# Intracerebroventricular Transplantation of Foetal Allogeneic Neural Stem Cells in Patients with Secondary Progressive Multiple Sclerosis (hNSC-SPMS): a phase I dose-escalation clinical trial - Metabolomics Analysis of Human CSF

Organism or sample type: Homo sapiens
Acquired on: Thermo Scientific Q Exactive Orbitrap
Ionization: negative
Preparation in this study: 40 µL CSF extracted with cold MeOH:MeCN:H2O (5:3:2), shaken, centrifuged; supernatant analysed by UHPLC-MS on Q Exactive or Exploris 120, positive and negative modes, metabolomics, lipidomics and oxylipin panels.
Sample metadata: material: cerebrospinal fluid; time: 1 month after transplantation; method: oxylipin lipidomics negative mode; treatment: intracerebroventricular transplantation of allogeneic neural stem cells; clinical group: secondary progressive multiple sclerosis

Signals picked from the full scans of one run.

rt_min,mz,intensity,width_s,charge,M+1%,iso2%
3.48,328.9036,2.3e4,6,-,-,-
3.48,129.0181,2.2e4,18,-,-,-
3.48,179.0815,2.1e4,4,-,-,-
3.49,187.0968,1.2e5,24,-,-,-
3.49,303.9887,1.2e5,21,-,-,-
3.49,346.0542,1.0e5,3,-,-,-
3.49,357.0139,7.2e4,4,1,35,-
3.49,242.9427,7.0e4,8,-,-,-
3.49,146.9819,6.9e4,33,-,-,-
3.49,123.9008,4.6e4,14,-,-,-
3.49,147.0553,2.6e4,28,-,-,-
3.49,207.1134,2.6e4,12,-,-,-
3.49,241.2168,2.6e4,29,-,-,-
3.49,286.9695,2.5e4,7,-,-,-
3.49,139.0155,2.4e4,4,-,-,-
3.49,190.0105,2.3e4,7,-,-,-
3.49,199.9405,4.4e4,18,-,-,-
3.49,584.1392,2.9e4,3,-,-,-
3.49,206.9722,2.7e4,13,-,-,-
3.49,357.0251,2.3e4,4,-,-,-
3.49,169.0608,2.1e4,3,-,-,-
3.49,745.1390,2.1e4,33,-,-,-
3.49,141.0546,2.0e4,33,-,-,-
3.50,145.9297,3.2e4,11,-,-,-
3.50,285.1264,2.3e4,3,-,-,-
3.50,303.0301,2.0e4,1,-,-,-
3.50,373.0452,2.5e5,3,1,27,-
3.50,187.1332,9.6e4,8,-,-,-
3.50,243.1238,2.2e4,21,-,-,-
3.50,214.1527,2.1e4,25,-,-,-
3.50,280.9896,2.0e4,3,-,-,-
3.51,160.8917,7.6e4,26,-,-,-
3.51,178.9770,6.7e4,16,-,-,-
3.51,270.2073,5.2e4,3,-,-,-
3.51,112.0391,4.8e4,26,-,-,-
3.51,447.0823,3.0e4,6,-,-,-
3.51,127.0136,2.8e4,22,-,-,-
3.51,423.1922,2.6e4,3,-,-,-
3.51,199.0972,3.7e4,24,-,-,-
3.51,132.9222,3.2e4,52,-,-,-
3.51,202.9389,2.5e4,13,-,-,-
3.52,180.9724,7.7e4,13,-,-,-
3.52,283.1918,4.4e4,10,-,-,-
3.52,375.0422,3.3e4,3,-,-,-
3.52,127.0382,2.8e4,5,-,-,-
3.52,136.8934,2.6e4,20,-,-,-
3.52,160.9761,2.1e4,3,-,-,-
3.53,289.9368,1.3e5,20,-,-,-
3.53,445.2961,4.5e4,2,-,-,-
3.53,443.2804,3.6e4,2,-,-,-
3.53,135.0552,3.1e4,16,-,-,-
3.53,207.9309,2.8e4,12,-,-,-
3.53,239.9492,2.3e4,12,-,-,-
3.53,201.9404,2.2e4,21,-,-,-
3.53,127.0865,4.2e4,24,-,-,-
3.53,154.0498,2.7e4,13,-,-,-
3.54,152.9775,3.7e4,10,-,-,-
3.54,118.9256,5.4e4,7,-,-,-
3.54,227.1284,5.0e4,9,-,-,-
3.54,223.1189,4.5e4,2,-,-,-
3.54,146.9375,4.2e4,15,-,-,-
3.55,209.1176,3.7e4,4,-,-,-
3.55,645.1309,3.1e4,19,-,-,-
3.55,377.0213,2.3e4,3,-,-,-
3.56,151.0866,2.2e4,33,-,-,-
3.56,223.3748,2.7e5,3,-,-,-
3.56,249.9780,1.6e5,16,-,-,-
3.56,222.6841,1.4e5,2,-,-,-
3.56,239.4444,1.3e5,3,-,-,-
3.56,238.6776,6.6e4,3,-,-,-
3.56,245.9466,3.0e4,7,-,-,-
3.56,225.3764,3.0e4,2,-,-,-
3.56,221.9829,2.4e4,14,-,-,-
3.56,359.1500,2.1e4,3,-,-,-
3.56,153.0911,2.1e4,29,-,-,-
3.57,238.6722,1.0e5,4,-,-,-
3.57,211.1332,5.6e4,6,-,-,-
3.57,431.2648,3.9e4,2,-,-,-
3.57,111.0074,2.1e4,31,-,-,-
3.57,515.1216,1.4e5,2,1,27,-
3.57,459.2026,9.7e4,2,1,26,-
3.57,191.1072,4.4e4,4,-,-,-
3.57,505.0932,3.2e4,2,-,-,-
3.57,583.1100,2.7e4,2,-,-,-
3.58,235.9439,4.4e4,13,-,-,-
3.58,229.1801,3.9e4,9,-,-,-
3.58,223.1221,3.2e4,3,-,-,-
3.58,208.9758,2.2e4,3,-,-,-
3.58,154.9951,2.0e4,23,-,-,-
3.58,235.9258,4.8e4,13,-,-,-
3.58,339.9191,2.2e4,14,-,-,-
3.58,168.0657,2.0e4,31,-,-,-
3.59,292.9950,3.8e4,4,-,-,-
3.60,351.0344,1.9e5,4,1,22,41
3.60,134.8935,5.8e4,23,-,-,-
3.60,405.0896,2.9e4,4,-,-,-
3.60,315.0580,1.2e5,4,-,-,-
3.60,361.0634,4.6e4,3,-,-,-
3.60,243.0176,3.1e4,3,-,-,-
3.61,601.3231,8.3e4,3,1,30,-
